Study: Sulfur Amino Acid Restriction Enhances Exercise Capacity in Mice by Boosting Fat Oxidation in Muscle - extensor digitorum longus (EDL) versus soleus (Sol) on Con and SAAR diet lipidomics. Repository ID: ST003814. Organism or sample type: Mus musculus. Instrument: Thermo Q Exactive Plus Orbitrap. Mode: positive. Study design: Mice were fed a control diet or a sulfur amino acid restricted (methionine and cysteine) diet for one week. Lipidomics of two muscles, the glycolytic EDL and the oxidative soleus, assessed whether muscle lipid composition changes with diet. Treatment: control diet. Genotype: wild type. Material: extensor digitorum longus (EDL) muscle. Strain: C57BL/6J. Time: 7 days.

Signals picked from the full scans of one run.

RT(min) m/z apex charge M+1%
18.53 526.316 3.8e5 - -
18.53 654.604 3.0e5 - -
18.53 522.525 2.7e5 - -
18.53 782.725 2.3e5 - -
18.55 894.813 6.7e5 1 64
18.55 607.494 5.5e5 1 43
18.55 960.859 2.8e5 1 62
18.55 771.718 2.1e5 - -
18.57 572.540 1.6e6 1 44
18.57 808.740 8.3e5 1 56
18.57 642.483 7.3e5 - -
18.57 794.724 5.8e5 1 63
18.57 540.535 5.3e5 - -
18.57 598.577 5.2e5 1 46
18.57 619.639 4.3e5 - -
18.57 465.503 3.9e5 - -
18.57 822.753 3.5e5 - -
18.57 823.757 2.9e5 - -
18.57 839.753 2.2e5 - -
18.60 826.670 7.1e5 1 55
18.60 535.378 6.6e5 1 45
18.60 748.828 6.3e5 1 61
18.60 577.425 5.8e5 - -
18.60 968.912 5.5e5 1 67
18.60 671.503 4.9e5 1 43
18.60 918.740 4.6e5 1 60
18.60 509.363 4.5e5 1 40
18.60 833.585 4.3e5 - -
18.60 842.722 3.9e5 - -
18.60 591.441 3.9e5 - -
18.60 659.504 3.6e5 - -
18.60 523.378 3.5e5 - -
18.60 811.913 3.3e5 1 63
18.60 581.551 3.3e5 - -
18.60 951.884 3.2e5 1 71
18.60 763.604 3.2e5 - -
18.60 555.514 3.1e5 - -
18.60 637.669 3.0e5 - -
18.60 251.128 2.5e5 - -
18.60 599.555 2.4e5 - -
18.60 910.728 2.3e5 1 83
18.60 545.509 2.0e5 - -
18.62 877.682 1.8e6 1 68
18.62 854.702 1.1e6 1 63
18.62 853.681 9.0e5 1 61
18.62 891.698 7.4e5 1 72
18.62 603.441 7.1e5 1 37
18.62 713.551 6.9e5 1 73
18.62 645.488 6.9e5 1 44
18.62 884.713 6.7e5 1 68
18.62 467.316 5.9e5 1 30
18.62 828.687 5.0e5 1 62
18.62 926.723 4.1e5 - -
18.62 441.300 4.1e5 - -
18.62 455.316 3.9e5 - -
18.62 813.393 3.9e5 1 58
18.62 399.253 3.8e5 - -
18.62 777.617 3.5e5 - -
18.62 834.719 3.4e5 - -
18.62 819.645 3.3e5 1 71
18.62 263.128 3.1e5 - -
18.62 331.190 2.9e5 - -
18.62 936.744 2.8e5 1 86
18.62 922.730 2.6e5 1 67
18.62 327.304 2.4e5 - -
18.62 507.347 2.1e5 - -
18.64 920.827 5.6e5 1 59
18.64 259.242 2.9e5 - -
18.64 866.781 2.4e5 - -
18.64 373.237 2.3e5 - -
18.64 699.535 2.2e5 - -
18.67 884.770 6.6e5 1 69
18.67 611.457 6.1e5 - -
18.67 667.613 5.9e5 - -
18.67 636.666 4.9e5 - -
18.67 826.692 3.7e5 1 67
18.67 904.797 2.4e5 - -
18.69 820.738 1.8e6 1 59
18.69 641.479 1.5e6 - -
18.69 896.770 9.1e5 1 62
18.69 888.709 3.5e5 - -
18.69 721.762 2.7e5 - -
18.69 707.748 2.4e5 - -
18.69 938.782 2.4e5 - -
18.69 836.735 2.0e5 - -
18.71 769.632 6.2e5 1 55
18.74 944.755 5.7e5 1 60
18.74 550.592 5.1e5 - -
18.74 726.660 3.1e5 1 67
18.74 860.735 2.2e5 1 77
18.76 800.669 8.4e5 1 46
18.76 910.786 7.8e5 1 59
18.76 946.786 3.4e5 - -
18.76 889.711 2.7e5 - -
18.76 906.921 2.6e5 - -
18.78 795.647 1.8e6 1 48
18.78 484.269 8.4e5 - -
18.78 832.739 5.8e5 - -
18.78 845.663 5.3e5 1 60
18.78 919.600 4.8e5 1 51
18.78 720.759 4.6e5 - -
18.78 706.743 4.2e5 - -
18.78 633.654 4.1e5 1 49
18.78 493.425 2.6e5 - -
18.81 752.677 1.5e6 1 52
18.81 478.317 1.2e6 1 31
18.81 852.708 6.5e5 1 57
18.81 650.681 6.1e5 1 41
18.81 419.262 3.9e5 - -
18.81 869.663 2.7e5 - -
18.81 904.760 2.3e5 - -
18.83 782.571 1.5e6 - -
18.83 758.570 1.3e6 - -
18.83 760.586 1.3e6 - -
18.83 834.601 7.3e5 - -
18.83 914.724 5.4e5 1 63
18.83 702.649 5.0e5 - -
18.83 539.483 3.2e5 - -
18.83 419.243 3.2e5 - -
18.83 763.562 2.9e5 - -
18.83 325.310 2.0e5 - -
18.85 567.514 8.7e5 1 39
18.85 556.509 6.5e5 1 36
18.85 592.509 4.9e5 1 38
18.85 570.546 3.9e5 - -
18.85 584.541 3.4e5 - -
18.85 642.307 2.7e5 - -
18.85 626.588 2.5e5 - -
18.85 906.718 2.1e5 - -
18.88 655.495 1.6e6 1 51
18.88 871.678 7.8e5 1 54
18.88 584.561 7.2e5 1 39
18.88 929.715 6.9e5 1 66
18.88 767.677 2.5e5 - -
18.88 930.775 2.4e5 - -
18.88 429.372 2.3e5 - -
18.88 815.962 2.3e5 - -
18.88 837.637 2.2e5 - -
18.88 784.779 2.1e5 - -
18.88 490.338 2.1e5 - -
18.90 920.754 1.5e6 1 63
18.90 553.498 1.2e6 1 42
18.90 922.786 1.2e6 1 67
18.90 858.755 7.5e5 - -
18.90 570.525 4.6e5 - -
18.90 872.734 2.8e5 - -
18.90 874.931 2.6e5 - -
18.90 764.762 2.0e5 - -
18.92 936.801 8.3e5 1 65
18.92 796.739 3.7e5 - -
18.95 783.673 1.0e6 - -
18.95 762.843 8.1e5 1 54
18.95 810.756 5.8e5 1 48
18.95 799.680 2.5e5 - -
18.95 478.280 2.2e5 - -
18.95 336.326 2.0e5 - -
18.97 940.739 1.0e6 1 58
18.97 878.723 9.1e5 1 75
18.97 479.519 4.1e5 - -
18.97 545.457 4.0e5 - -
18.97 882.718 3.0e5 1 68
18.97 763.704 2.4e5 - -
18.97 640.624 2.0e5 - -
18.99 818.731 1.8e6 1 59
18.99 948.802 1.7e6 1 67
18.99 946.770 1.1e6 1 75
18.99 884.771 8.2e5 - -
18.99 897.693 6.9e5 1 64
18.99 908.752 4.3e5 - -
18.99 771.647 4.0e5 - -
18.99 772.651 3.2e5 - -
18.99 841.938 2.9e5 - -
18.99 798.765 2.2e5 - -
19.02 850.784 1.5e6 1 71
19.02 496.545 4.0e5 - -
19.02 493.408 3.1e5 - -
19.02 921.694 3.0e5 - -
19.02 808.739 2.8e5 - -
19.02 863.652 2.7e5 - -
19.02 814.776 2.6e5 - -
19.02 913.768 2.4e5 - -
19.02 590.426 2.3e5 - -
19.04 893.799 7.4e5 - -
19.04 825.697 3.6e5 1 67
19.04 915.814 3.6e5 - -
19.04 843.500 3.1e5 1 54
19.04 838.750 2.3e5 - -
19.06 797.662 1.2e6 1 42
19.06 834.755 1.0e6 - -
19.06 774.734 8.6e5 1 21
19.06 904.738 5.8e5 1 65
19.06 734.775 4.7e5 1 57
19.06 664.697 4.6e5 1 57
19.06 549.488 4.5e5 - -
19.06 550.556 4.4e5 - -
19.06 568.566 4.0e5 - -
19.06 493.425 3.9e5 - -
19.06 793.417 3.7e5 1 54
19.06 493.534 3.3e5 - -
19.06 635.525 3.1e5 - -
19.09 918.811 9.7e5 - -
19.09 881.743 8.8e5 - -
19.09 669.510 8.0e5 1 47
19.09 864.766 6.5e5 1 56
19.09 908.734 3.3e5 - -
19.09 791.990 3.3e5 1 57
19.09 906.777 3.3e5 - -
19.09 647.670 2.8e5 - -
19.09 533.528 2.5e5 - -
19.09 931.759 2.5e5 - -
19.09 690.979 2.3e5 - -
19.11 873.693 1.8e6 1 60
19.11 754.691 7.1e5 1 50
19.11 571.472 6.1e5 1 43
19.11 495.441 3.6e5 - -
19.11 279.159 3.6e5 - -
19.11 816.756 3.4e5 - -
19.11 934.767 2.9e5 - -
19.11 659.599 2.0e5 - -
19.13 974.816 9.3e5 1 65
19.13 954.840 9.1e5 - -
19.13 519.441 7.3e5 1 30
19.13 788.751 5.5e5 - -
19.13 510.561 4.7e5 - -
19.13 941.827 4.6e5 - -
19.13 946.807 3.3e5 - -
19.13 867.916 3.1e5 - -
19.15 823.678 1.8e6 1 57
19.15 880.738 1.6e6 - -
19.15 966.754 1.4e6 1 74
19.15 962.816 1.2e6 1 58
19.15 851.711 5.1e5 - -
19.15 940.796 5.0e5 1 59
19.15 839.651 2.3e5 - -
19.18 860.770 1.8e6 1 52
19.18 890.781 1.5e6 1 58
19.18 819.471 8.9e5 1 59
19.18 817.970 6.8e5 1 55
19.18 258.279 5.7e5 - -
19.18 923.772 5.6e5 - -
19.18 575.504 5.5e5 1 46
19.18 801.697 5.3e5 1 71
19.18 932.789 4.8e5 1 67
19.18 928.796 3.9e5 - -
19.18 869.552 2.7e5 - -
19.18 930.753 2.5e5 - -
19.18 679.715 2.3e5 - -
19.18 786.708 2.1e5 - -
19.18 424.363 2.1e5 - -
19.20 748.792 5.5e5 1 66
19.20 762.806 4.3e5 1 53
19.20 739.749 2.5e5 - -
19.20 448.290 2.3e5 - -
19.20 830.767 2.1e5 - -
19.22 865.553 1.9e6 1 59
19.22 899.710 9.3e5 1 59
19.22 597.488 5.4e5 1 62
19.22 972.824 4.8e5 1 45
19.22 966.810 3.7e5 - -
19.22 817.759 3.2e5 - -
19.22 739.702 2.1e5 - -
19.25 922.787 1.2e6 - -
19.25 898.764 1.0e6 - -
19.25 843.968 5.6e5 - -
19.25 877.726 3.7e5 - -
19.25 884.733 3.4e5 - -
19.25 501.408 3.3e5 - -
19.25 644.561 2.9e5 - -
19.25 661.685 2.6e5 - -
19.25 967.840 2.5e5 - -
19.27 916.796 1.7e6 1 68
19.27 887.788 1.3e6 - -
19.27 945.827 8.1e5 - -
19.27 988.835 6.2e5 1 84
19.27 545.456 4.4e5 - -
19.27 601.519 3.4e5 - -
19.27 864.695 3.1e5 - -
19.27 684.659 2.1e5 - -
19.29 849.693 1.7e6 1 77
19.29 909.765 1.7e6 1 58
19.29 845.524 1.1e6 1 55
19.29 843.947 9.7e5 - -
19.29 992.770 7.6e5 1 51
19.29 950.796 6.2e5 1 81
19.29 958.804 6.0e5 1 61
19.29 863.692 3.5e5 - -
19.29 691.015 3.2e5 - -
19.29 686.656 3.1e5 - -
19.29 848.666 2.9e5 - -
19.29 311.258 2.3e5 - -
19.32 827.711 9.6e5 1 62
19.32 948.784 7.3e5 - -
19.32 805.749 3.3e5 - -
19.34 906.753 1.4e6 1 69
19.34 932.772 9.7e5 1 82
19.34 824.769 7.3e5 - -
19.34 853.802 4.2e5 - -
19.34 770.763 4.1e5 - -
19.34 697.645 2.4e5 - -
19.36 942.812 1.7e6 1 60
19.36 838.786 1.5e6 1 61
19.36 791.733 6.2e5 - -
19.36 666.601 5.8e5 - -
19.36 633.531 4.1e5 - -
19.36 263.237 3.5e5 - -
19.36 800.760 3.3e5 - -
19.36 751.073 2.7e5 - -
19.36 462.306 2.5e5 - -
19.36 495.441 2.5e5 - -
19.36 393.290 2.4e5 - -
19.39 935.780 2.0e6 1 71
19.39 871.580 1.2e6 - -
19.39 913.804 1.2e6 - -
19.39 745.702 5.9e5 - -
19.39 571.472 5.8e5 1 44
19.39 984.821 5.4e5 - -
19.39 619.516 5.3e5 - -
19.39 836.771 5.2e5 1 70
19.39 732.690 2.6e5 - -
19.39 752.538 2.2e5 - -
19.41 853.728 1.4e6 1 49
19.41 869.940 1.2e6 - -
19.41 523.472 6.9e5 1 40
19.41 784.677 4.2e5 - -
19.41 866.784 4.1e5 - -
19.41 546.285 3.0e5 - -
19.41 692.727 2.8e5 - -
19.41 790.705 2.7e5 - -
19.41 283.175 2.3e5 - -
19.43 753.764 6.1e5 - -
19.43 803.712 5.5e5 - -
19.43 761.696 4.4e5 - -
19.43 994.846 2.8e5 - -
19.43 634.452 2.7e5 - -
19.46 521.456 1.3e6 1 43
19.46 893.801 8.3e5 - -
19.46 718.645 3.6e5 - -
19.46 663.640 3.1e5 - -
19.46 948.823 2.7e5 - -
19.46 561.488 2.2e5 - -
19.48 862.786 1.3e6 - -
19.48 901.723 1.1e6 1 66
19.48 961.795 9.2e5 1 64
19.48 892.797 8.7e5 - -
19.48 879.744 8.4e5 - -
19.48 825.693 7.7e5 1 44
19.48 819.992 7.3e5 1 56
19.48 969.831 6.0e5 - -
19.48 597.487 5.6e5 - -
19.48 886.769 5.5e5 - -
19.48 816.757 3.9e5 - -
19.48 776.823 3.5e5 - -
19.48 526.317 2.2e5 - -
19.48 526.432 2.1e5 - -
19.50 821.497 6.2e5 - -
19.50 968.826 6.0e5 - -
19.50 822.489 3.7e5 - -
19.50 934.805 3.5e5 1 88
19.53 548.475 1.4e6 - -
19.53 782.723 8.0e5 1 55
19.53 895.919 6.9e5 - -
19.53 994.787 5.3e5 - -
19.53 551.495 3.2e5 - -
19.55 847.552 1.1e6 1 75
19.55 845.977 1.1e6 1 59
19.55 990.847 8.3e5 1 58
19.55 974.839 4.5e5 - -
19.57 847.543 1.4e6 1 58
19.57 851.709 1.3e6 1 58
19.57 829.730 8.0e5 - -
19.57 830.732 7.0e5 - -
19.57 960.820 6.4e5 1 60
19.57 311.258 2.4e5 - -
19.57 538.592 2.2e5 - -
19.60 576.507 1.9e6 1 23
19.60 911.782 1.6e6 1 64
19.60 946.842 1.3e6 1 62
19.60 845.967 1.3e6 1 51
19.60 848.535 4.4e5 - -
19.62 970.784 1.5e6 1 60
19.62 934.787 9.5e5 - -
19.64 871.942 1.2e6 - -
19.64 982.843 6.8e5 - -
19.64 974.866 3.8e5 - -
19.64 545.435 3.0e5 - -
19.64 590.427 2.4e5 - -
19.67 893.583 3.8e5 - -
19.67 735.642 2.5e5 - -
19.69 937.796 1.9e6 1 77
19.69 873.591 1.8e6 1 42
19.69 855.744 1.5e6 1 61
19.69 874.591 1.1e6 - -
19.69 986.838 5.1e5 - -
19.69 672.592 3.2e5 - -
19.71 944.828 2.0e6 1 64
19.71 871.955 1.5e6 - -
19.71 877.723 1.4e6 1 59
19.71 993.867 4.6e5 - -
19.71 462.306 2.4e5 - -
19.74 852.803 1.0e6 - -
